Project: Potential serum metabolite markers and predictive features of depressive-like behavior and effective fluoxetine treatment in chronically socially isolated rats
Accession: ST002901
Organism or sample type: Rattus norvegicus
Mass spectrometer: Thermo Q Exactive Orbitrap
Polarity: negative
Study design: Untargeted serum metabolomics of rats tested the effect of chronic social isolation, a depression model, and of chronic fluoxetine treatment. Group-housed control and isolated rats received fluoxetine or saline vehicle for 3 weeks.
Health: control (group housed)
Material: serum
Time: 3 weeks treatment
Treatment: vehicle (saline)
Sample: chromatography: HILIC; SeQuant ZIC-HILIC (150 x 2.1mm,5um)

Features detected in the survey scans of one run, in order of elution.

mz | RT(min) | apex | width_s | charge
432.1313 | 16.92 | 6.3e4 | 13 | -
140.9872 | 16.92 | 5.8e4 | 116 | -
198.0236 | 16.92 | 5.6e4 | 870 | 1
230.0759 | 16.92 | 5.3e4 | 17 | -
459.1158 | 16.92 | 4.1e4 | 13 | -
281.0729 | 16.92 | 3.7e4 | 13 | -
277.1403 | 16.92 | 3.5e4 | 17 | -
259.0780 | 16.92 | 3.4e4 | 13 | -
218.9636 | 16.92 | 3.4e4 | 20 | -
381.0996 | 16.92 | 3.1e4 | 13 | -
159.0672 | 16.92 | 3.0e4 | 53 | -
393.1291 | 16.92 | 2.7e4 | 13 | -
275.0559 | 16.92 | 2.7e4 | 13 | -
325.1616 | 16.92 | 2.7e4 | 13 | -
289.0331 | 16.92 | 2.6e4 | 13 | -
203.0575 | 16.92 | 2.4e4 | 20 | -
359.0158 | 16.92 | 2.4e4 | 17 | -
247.1300 | 16.92 | 2.3e4 | 13 | -
257.1119 | 16.92 | 2.1e4 | 20 | -
201.0338 | 16.92 | 2.1e4 | 13 | -
133.0154 | 16.92 | 2.0e4 | 20 | -
245.0229 | 16.92 | 2.0e4 | 13 | -
144.0313 | 16.92 | 2.0e4 | 23 | -
272.9679 | 16.92 | 1.8e4 | 17 | -
176.0572 | 16.92 | 1.7e4 | 20 | -
191.0567 | 16.92 | 1.4e4 | 30 | -
196.9211 | 16.92 | 1.2e4 | 36 | -
349.0603 | 16.92 | 1.2e4 | 13 | -
527.1034 | 16.92 | 1.1e4 | 13 | -
166.0446 | 16.92 | 1.1e4 | 40 | -
427.0028 | 16.92 | 1.1e4 | 17 | -
316.1145 | 16.92 | 9.7e3 | 53 | -
169.0878 | 16.92 | 9.3e3 | 30 | -
171.0671 | 16.92 | 8.9e3 | 86 | -
129.0570 | 16.98 | 3.9e5 | 79 | -
307.1509 | 16.98 | 1.1e5 | 20 | -
293.1757 | 16.98 | 9.0e4 | 40 | 1
172.9586 | 16.98 | 8.2e4 | 20 | -
138.0320 | 16.98 | 3.6e4 | 109 | -
154.9485 | 16.98 | 3.2e4 | 17 | -
282.9967 | 16.98 | 2.7e4 | 17 | -
148.9921 | 16.98 | 2.4e4 | 96 | -
270.9706 | 16.98 | 2.2e4 | 17 | -
217.1195 | 16.98 | 2.1e4 | 17 | -
335.0543 | 16.98 | 1.7e4 | 20 | -
154.9973 | 16.98 | 1.4e4 | 53 | -
188.0571 | 16.98 | 1.3e4 | 27 | -
221.1551 | 16.98 | 1.2e4 | 23 | -
375.1384 | 16.98 | 1.2e4 | 30 | -
363.1771 | 16.98 | 1.2e4 | 13 | -
338.1975 | 16.98 | 9.5e3 | 43 | -
197.0438 | 16.98 | 8.5e3 | 17 | -
540.3304 | 16.98 | 8.5e3 | 20 | -
101.0254 | 17.03 | 3.7e5 | 36 | -
208.9350 | 17.03 | 1.4e4 | 27 | -
77.0156 | 17.03 | 1.3e4 | 23 | -
89.0475 | 17.08 | 7.2e4 | 36 | -
89.0152 | 17.08 | 4.8e4 | 76 | -
89.0036 | 17.08 | 4.6e4 | 33 | -
230.1510 | 17.08 | 1.0e4 | 17 | -
116.0446 | 17.08 | 8.7e3 | 53 | -
239.1152 | 17.14 | 2.7e5 | 17 | 1
262.9894 | 17.14 | 2.4e4 | 36 | -
175.0062 | 17.14 | 1.4e4 | 76 | -
202.1203 | 17.20 | 1.1e5 | 13 | -
211.9140 | 17.20 | 3.6e4 | 86 | -
307.1024 | 17.20 | 2.0e4 | 13 | -
187.0087 | 17.20 | 1.7e4 | 66 | -
240.9468 | 17.20 | 1.1e4 | 79 | -
91.0292 | 17.25 | 2.5e5 | 20 | -
187.0426 | 17.25 | 8.1e4 | 36 | -
129.0205 | 17.25 | 3.8e4 | 13 | -
185.0130 | 17.25 | 3.6e4 | 33 | -
186.0462 | 17.25 | 2.5e4 | 23 | -
115.0162 | 17.25 | 2.5e4 | 261 | -
213.9111 | 17.25 | 2.0e4 | 89 | -
238.9498 | 17.25 | 1.6e4 | 46 | -
345.0003 | 17.25 | 1.5e4 | 13 | -
89.0081 | 17.25 | 1.4e4 | 53 | -
321.0389 | 17.25 | 1.4e4 | 13 | -
89.0391 | 17.25 | 1.3e4 | 69 | -
189.0414 | 17.25 | 8.7e3 | 43 | -
121.0056 | 17.25 | 8.5e3 | 83 | -
75.0089 | 17.31 | 4.1e5 | 83 | -
157.0127 | 17.31 | 3.1e5 | 192 | 1
201.0387 | 17.31 | 2.2e5 | 73 | 1
233.1508 | 17.31 | 1.9e5 | 13 | 1
277.0126 | 17.31 | 1.4e5 | 16 | -
269.0877 | 17.31 | 1.2e5 | 40 | -
221.0127 | 17.31 | 7.5e4 | 46 | -
363.0973 | 17.31 | 4.5e4 | 13 | -
199.0706 | 17.31 | 3.8e4 | 13 | -
104.9549 | 17.31 | 2.4e4 | 106 | -
171.9873 | 17.31 | 2.1e4 | 33 | -
204.0485 | 17.31 | 1.4e4 | 36 | -
91.0072 | 17.31 | 1.3e4 | 26 | -
256.9554 | 17.31 | 1.3e4 | 17 | -
101.9819 | 17.31 | 1.2e4 | 102 | -
89.0341 | 17.36 | 3.9e4 | 59 | -
224.9997 | 17.36 | 3.5e4 | 185 | -
199.0230 | 17.36 | 1.0e4 | 56 | -
160.0228 | 17.36 | 8.5e3 | 99 | -
174.0027 | 17.41 | 3.3e5 | 311 | -
177.0129 | 17.41 | 7.9e3 | 82 | -
129.0206 | 17.52 | 3.2e4 | 96 | -
170.9451 | 17.52 | 1.2e4 | 83 | -
211.0842 | 17.52 | 1.2e4 | 20 | -
116.9084 | 17.58 | 2.1e5 | 76 | -
238.9319 | 17.58 | 1.4e4 | 63 | -
89.0471 | 17.63 | 7.0e4 | 26 | -
89.0017 | 17.63 | 4.0e4 | 13 | -
316.9476 | 17.63 | 2.2e4 | 96 | -
89.0405 | 17.63 | 1.8e4 | 112 | -
384.9352 | 17.63 | 1.2e4 | 46 | -
96.9704 | 17.69 | 4.4e4 | 377 | -
80.9752 | 17.69 | 2.0e4 | 271 | -
119.0263 | 17.69 | 1.0e4 | 36 | -
165.9069 | 17.69 | 9.1e3 | 59 | -
78.9594 | 17.69 | 8.2e3 | 132 | -
215.0103 | 17.69 | 8.1e3 | 36 | -
118.9054 | 17.74 | 2.0e5 | 40 | -
161.0942 | 17.74 | 5.7e4 | 13 | -
89.0343 | 17.74 | 3.2e4 | 50 | -
132.0759 | 17.74 | 9.9e3 | 370 | -
580.2783 | 17.74 | 8.4e3 | 116 | -
112.0054 | 17.74 | 8.0e3 | 112 | -
71.0139 | 17.80 | 9.7e4 | 23 | -
89.0156 | 17.80 | 4.7e4 | 46 | -
217.0301 | 17.80 | 1.5e4 | 46 | -
127.0044 | 17.85 | 1.1e4 | 36 | -
91.0293 | 17.91 | 2.3e5 | 46 | -
337.0127 | 17.91 | 1.1e4 | 152 | -
293.1352 | 17.96 | 3.0e4 | 23 | -
243.9679 | 17.96 | 1.9e4 | 159 | -
118.9054 | 18.02 | 2.2e5 | 40 | -
73.9707 | 18.02 | 9.3e4 | 60 | -
215.0334 | 18.02 | 4.3e4 | 56 | -
160.8979 | 18.02 | 3.7e4 | 337 | -
242.0520 | 18.02 | 3.7e4 | 49 | -
129.9375 | 18.02 | 1.1e4 | 321 | -
116.0447 | 18.02 | 1.0e4 | 116 | -
293.0488 | 18.02 | 1.0e4 | 43 | -
89.0352 | 18.07 | 4.7e4 | 16 | -
342.9570 | 18.07 | 1.2e4 | 50 | -
340.9600 | 18.07 | 9.6e3 | 66 | -
88.9890 | 18.07 | 8.8e3 | 26 | -
308.9963 | 18.07 | 8.2e3 | 86 | -
187.1096 | 18.13 | 7.4e4 | 13 | -
375.1385 | 18.13 | 5.6e4 | 23 | -
230.1260 | 18.13 | 3.7e4 | 13 | -
315.1652 | 18.13 | 2.4e4 | 13 | -
365.1094 | 18.13 | 1.4e4 | 13 | -
419.1647 | 18.13 | 1.3e4 | 16 | -
368.9498 | 18.24 | 1.0e4 | 116 | -
77.0156 | 18.29 | 1.3e4 | 63 | -
94.0395 | 18.35 | 1.2e4 | 198 | -
86.0002 | 18.40 | 1.4e5 | 40 | -
71.0139 | 18.40 | 1.0e5 | 66 | 1
246.1457 | 18.40 | 1.2e4 | 13 | -
88.0412 | 18.52 | 9.2e3 | 109 | -
118.9054 | 18.57 | 2.7e5 | 63 | -
120.9025 | 18.57 | 7.7e4 | 136 | -
89.0025 | 18.57 | 6.8e4 | 40 | -
119.0362 | 18.57 | 4.6e4 | 245 | -
89.0351 | 18.57 | 3.3e4 | 60 | -
300.9627 | 18.57 | 1.0e4 | 93 | -
127.0046 | 18.57 | 7.9e3 | 96 | -
89.0469 | 18.62 | 5.8e4 | 33 | -
89.0157 | 18.62 | 4.0e4 | 60 | -
346.9680 | 18.62 | 8.4e3 | 103 | -
84.9436 | 18.68 | 1.6e4 | 413 | -
163.8407 | 18.68 | 1.0e4 | 46 | -
176.8440 | 18.68 | 8.3e3 | 155 | -
91.0293 | 18.74 | 2.5e5 | 66 | -
292.9865 | 18.74 | 1.8e4 | 83 | -
324.9237 | 18.74 | 1.7e4 | 106 | -
360.9739 | 18.74 | 9.8e3 | 136 | -
75.0089 | 18.79 | 3.8e5 | 30 | -
160.8430 | 18.79 | 3.7e5 | 99 | -
101.0254 | 18.79 | 2.9e5 | 50 | -
115.0413 | 18.79 | 1.0e5 | 810 | -
157.8731 | 18.79 | 9.0e4 | 321 | -
162.8950 | 18.79 | 3.8e4 | 334 | -
138.8613 | 18.79 | 2.5e4 | 539 | -
170.8341 | 18.79 | 1.5e4 | 50 | -
123.0294 | 18.79 | 1.0e4 | 423 | -
306.9189 | 18.79 | 8.6e3 | 132 | -
164.0363 | 18.79 | 8.2e3 | 122 | -
163.0410 | 18.79 | 7.9e3 | 69 | -
116.9084 | 18.85 | 2.7e5 | 47 | -
89.0030 | 18.85 | 6.7e4 | 23 | -
89.0072 | 18.85 | 1.5e4 | 146 | -
129.9609 | 18.85 | 1.1e4 | 30 | -
130.9587 | 18.85 | 8.6e3 | 347 | -
99.9266 | 18.96 | 7.9e3 | 40 | -
89.0472 | 19.07 | 7.2e4 | 20 | -
89.0344 | 19.07 | 4.2e4 | 37 | -
315.2035 | 19.07 | 2.0e4 | 13 | -
171.9479 | 19.07 | 1.5e4 | 350 | -
148.0449 | 19.07 | 1.1e4 | 46 | -
171.0671 | 19.07 | 1.0e4 | 17 | -
82.9464 | 19.12 | 2.1e4 | 532 | -
89.0019 | 19.18 | 5.1e4 | 27 | -
129.0206 | 19.18 | 3.1e4 | 20 | -
146.9841 | 19.23 | 5.1e4 | 192 | -
114.9912 | 19.23 | 2.0e4 | 598 | -
112.9910 | 19.23 | 1.5e4 | 23 | -
166.0518 | 19.23 | 8.9e3 | 129 | -
303.2327 | 19.23 | 7.9e3 | 162 | -
86.0002 | 19.29 | 1.3e5 | 46 | -
73.9707 | 19.29 | 9.4e4 | 109 | -
137.0255 | 19.29 | 7.9e4 | 857 | -
148.9810 | 19.29 | 1.9e4 | 188 | -
61.9882 | 19.35 | 4.6e5 | 30 | -
126.9391 | 19.35 | 9.0e3 | 33 | -
75.0089 | 19.40 | 3.7e5 | 23 | -
89.0037 | 19.40 | 3.7e4 | 13 | -
91.0072 | 19.40 | 1.6e4 | 89 | -
164.8919 | 19.40 | 1.5e4 | 169 | -
89.0473 | 19.46 | 5.8e4 | 16 | -
129.0206 | 19.46 | 3.1e4 | 29 | -
136.0415 | 19.46 | 1.6e4 | 82 | -
269.0253 | 19.46 | 1.4e4 | 76 | -
77.0156 | 19.46 | 1.4e4 | 39 | -
108.0468 | 19.46 | 9.6e3 | 123 | -
103.9531 | 19.56 | 1.1e4 | 202 | -
75.0090 | 19.62 | 3.7e5 | 30 | -
101.0254 | 19.67 | 2.3e5 | 23 | -
71.0139 | 19.67 | 8.1e4 | 106 | -
146.0259 | 19.67 | 8.4e3 | 86 | -
61.9882 | 19.73 | 4.4e5 | 30 | -
129.0570 | 19.73 | 3.9e5 | 86 | 1
128.9342 | 19.73 | 3.1e5 | 232 | -
116.9084 | 19.73 | 2.8e5 | 40 | -
118.9053 | 19.73 | 2.4e5 | 16 | -
91.0293 | 19.73 | 2.3e5 | 79 | -
120.9025 | 19.73 | 8.4e4 | 43 | -
92.0076 | 19.73 | 7.0e4 | 975 | -
89.0026 | 19.73 | 6.6e4 | 79 | -
95.0257 | 19.73 | 1.4e4 | 390 | -
145.0518 | 19.78 | 4.5e4 | 106 | -
121.0420 | 19.78 | 1.1e4 | 261 | -
118.0605 | 19.78 | 9.9e3 | 268 | -
89.0420 | 19.78 | 9.5e3 | 43 | -
203.9372 | 19.84 | 2.8e4 | 410 | -
141.8691 | 19.84 | 1.6e4 | 49 | -
141.0569 | 19.84 | 8.6e3 | 83 | -
112.0054 | 19.84 | 8.5e3 | 36 | -
146.9397 | 19.89 | 3.5e5 | 66 | -
118.9054 | 19.89 | 2.2e5 | 23 | -
136.8643 | 19.89 | 1.6e5 | 549 | -
121.0308 | 19.89 | 1.0e5 | 939 | -
89.0351 | 19.89 | 3.5e4 | 13 | -
230.9971 | 19.89 | 1.9e4 | 46 | -
78.9191 | 19.89 | 1.1e4 | 102 | -
219.0150 | 19.89 | 9.1e3 | 50 | -
207.9317 | 19.89 | 8.8e3 | 43 | -
174.9477 | 19.95 | 2.0e4 | 33 | -
135.0771 | 19.95 | 2.0e4 | 400 | -
89.0018 | 20.00 | 4.9e4 | 20 | -
208.9540 | 20.00 | 1.7e4 | 59 | -
235.9727 | 20.00 | 1.3e4 | 66 | -
89.0421 | 20.00 | 1.2e4 | 40 | -
75.0089 | 20.06 | 3.8e5 | 43 | -
116.9084 | 20.06 | 2.0e5 | 30 | -
320.8862 | 20.06 | 5.5e4 | 36 | -
174.9648 | 20.06 | 3.3e4 | 43 | -
174.9629 | 20.06 | 2.2e4 | 53 | -
318.9069 | 20.06 | 2.1e4 | 27 | -
232.9982 | 20.06 | 1.2e4 | 43 | -
318.9295 | 20.06 | 9.9e3 | 33 | -
216.9671 | 20.06 | 8.6e3 | 43 | -
434.8717 | 20.06 | 8.2e3 | 17 | -
117.0570 | 20.12 | 1.1e5 | 66 | -
118.9675 | 20.12 | 1.0e5 | 36 | -
178.9498 | 20.12 | 1.0e5 | 33 | -
263.0084 | 20.12 | 3.6e4 | 69 | -
191.9470 | 20.12 | 2.6e4 | 53 | -
130.9668 | 20.12 | 2.2e4 | 33 | -
416.9278 | 20.12 | 1.9e4 | 27 | -
150.9551 | 20.12 | 1.1e4 | 30 | -
182.8973 | 20.12 | 1.1e4 | 66 | -
233.1548 | 20.12 | 9.2e3 | 182 | -
182.9466 | 20.12 | 8.6e3 | 46 | -
118.0173 | 20.12 | 8.5e3 | 20 | -
141.9136 | 20.12 | 8.1e3 | 109 | -
484.9151 | 20.12 | 8.0e3 | 26 | -
146.9624 | 20.17 | 4.1e5 | 40 | 1
89.0221 | 20.17 | 3.0e5 | 50 | -
218.9827 | 20.17 | 2.7e5 | 43 | 1
304.9140 | 20.17 | 9.7e4 | 23 | 1
188.9725 | 20.17 | 9.7e4 | 33 | -
164.9281 | 20.17 | 4.3e4 | 50 | -
348.9401 | 20.17 | 4.3e4 | 27 | -
89.0334 | 20.17 | 4.2e4 | 23 | -
174.9492 | 20.17 | 3.6e4 | 30 | -
171.1036 | 20.17 | 1.6e4 | 334 | -
460.9537 | 20.17 | 1.4e4 | 46 | -
193.8776 | 20.17 | 1.1e4 | 56 | -
172.9775 | 20.17 | 9.4e3 | 49 | -
242.9435 | 20.23 | 6.6e4 | 50 | -
286.9696 | 20.23 | 4.8e4 | 53 | -
174.9504 | 20.23 | 3.2e4 | 33 | -
330.9958 | 20.23 | 2.5e4 | 69 | -
392.9664 | 20.23 | 2.0e4 | 23 | -
372.9011 | 20.23 | 1.6e4 | 33 | -
354.9571 | 20.23 | 1.5e4 | 56 | -
310.9308 | 20.23 | 1.5e4 | 50 | -
166.9252 | 20.23 | 1.5e4 | 56 | -
197.0228 | 20.23 | 1.5e4 | 53 | -
178.9784 | 20.23 | 1.4e4 | 327 | -
386.8941 | 20.23 | 8.1e3 | 76 | -
89.0160 | 20.28 | 4.4e4 | 20 | -
77.0156 | 20.28 | 1.3e4 | 43 | -
80.9172 | 20.34 | 8.8e3 | 364 | -
75.0089 | 20.39 | 3.5e5 | 13 | -
129.0206 | 20.39 | 2.6e4 | 69 | -
172.0988 | 20.39 | 9.2e3 | 331 | -
199.0230 | 20.45 | 8.5e3 | 26 | -
126.9374 | 20.50 | 3.7e5 | 23 | -
118.9054 | 20.50 | 2.0e5 | 20 | -
398.9833 | 20.50 | 1.3e4 | 53 | -
121.0056 | 20.50 | 9.0e3 | 159 | -
129.0570 | 20.56 | 3.7e5 | 46 | -
89.0032 | 20.56 | 6.4e4 | 16 | -
66.0097 | 20.56 | 4.4e4 | 330 | -
197.9637 | 20.56 | 2.5e4 | 324 | -
128.0462 | 20.56 | 2.4e4 | 459 | -
89.0419 | 20.56 | 1.4e4 | 72 | -
186.9547 | 20.56 | 7.9e3 | 63 | -
75.0089 | 20.61 | 3.8e5 | 40 | -
116.9085 | 20.61 | 2.4e5 | 16 | -
100.0049 | 20.61 | 1.9e4 | 890 | -
160.8430 | 20.66 | 3.6e5 | 26 | -
265.1478 | 20.66 | 1.0e4 | 30 | -
245.8746 | 20.66 | 8.1e3 | 274 | -
247.8717 | 20.66 | 8.0e3 | 331 | -
77.0157 | 20.72 | 1.3e4 | 40 | -
87.0207 | 20.72 | 8.6e3 | 46 | -
101.0254 | 20.89 | 1.9e5 | 30 | 1
89.0020 | 20.89 | 5.4e4 | 23 | -
72.9932 | 20.89 | 2.9e4 | 56 | -
61.9882 | 20.94 | 4.7e5 | 83 | -
117.0570 | 20.94 | 1.2e5 | 102 | -
89.0341 | 20.94 | 4.6e4 | 92 | -
174.8297 | 20.94 | 1.0e4 | 30 | -
229.9372 | 20.94 | 8.5e3 | 26 | -
160.8430 | 21.00 | 3.5e5 | 20 | -
170.8342 | 21.00 | 4.2e4 | 40 | -
145.0518 | 21.00 | 4.0e4 | 33 | -
159.0309 | 21.00 | 8.5e3 | 30 | -
89.0475 | 21.05 | 6.0e4 | 30 | -
172.8309 | 21.05 | 1.8e4 | 36 | -
162.0206 | 21.05 | 8.7e3 | 168 | -
119.0264 | 21.05 | 8.2e3 | 178 | -
126.9374 | 21.11 | 4.0e5 | 23 | -
75.0090 | 21.11 | 3.2e5 | 10 | -
168.8372 | 21.11 | 2.7e4 | 40 | -
180.8795 | 21.22 | 1.2e4 | 86 | -
122.8996 | 21.22 | 1.2e4 | 142 | -
75.0089 | 21.27 | 3.6e5 | 23 | -
149.0254 | 21.27 | 1.5e4 | 142 | -
202.0422 | 21.33 | 9.7e3 | 122 | -
215.0103 | 21.33 | 8.4e3 | 53 | -
116.9084 | 21.38 | 2.6e5 | 86 | -
120.9025 | 21.38 | 9.1e4 | 132 | -
129.0206 | 21.38 | 2.6e4 | 221 | -
127.9406 | 21.38 | 1.4e4 | 582 | -
112.9909 | 21.38 | 1.4e4 | 40 | -
337.0128 | 21.38 | 9.7e3 | 76 | -
186.9153 | 21.38 | 8.4e3 | 66 | -
166.0518 | 21.38 | 8.1e3 | 40 | -
104.0445 | 21.43 | 2.5e4 | 344 | -
152.0363 | 21.43 | 9.1e3 | 248 | -
178.8436 | 21.43 | 8.8e3 | 40 | -
89.0157 | 21.49 | 6.2e4 | 23 | -
187.0427 | 21.49 | 3.0e4 | 89 | -
94.9728 | 21.49 | 3.0e4 | 622 | -
77.0156 | 21.49 | 1.6e4 | 46 | -
292.9866 | 21.49 | 1.2e4 | 99 | -
101.0254 | 21.54 | 1.9e5 | 43 | -
89.0351 | 21.54 | 3.4e4 | 33 | -
221.0126 | 21.60 | 1.5e4 | 83 | -
186.9236 | 21.60 | 8.0e3 | 106 | -
89.0027 | 21.71 | 6.1e4 | 36 | -
204.0486 | 21.71 | 8.2e3 | 30 | -
61.9882 | 21.76 | 4.9e5 | 36 | -
134.8662 | 21.76 | 3.6e5 | 566 | -
155.8752 | 21.76 | 1.8e5 | 320 | -
384.9351 | 21.76 | 1.0e4 | 46 | -
128.0542 | 21.76 | 9.1e3 | 248 | -
176.8441 | 21.76 | 8.1e3 | 86 | -
121.0056 | 21.76 | 8.0e3 | 50 | -
115.0049 | 21.76 | 7.9e3 | 109 | -
126.9372 | 21.82 | 4.9e5 | 284 | -
75.0089 | 21.82 | 3.7e5 | 27 | -
129.0570 | 21.82 | 3.7e5 | 96 | -
128.9343 | 21.82 | 3.2e5 | 390 | -
118.9054 | 21.82 | 2.5e5 | 102 | -
92.9755 | 21.82 | 7.2e4 | 724 | -
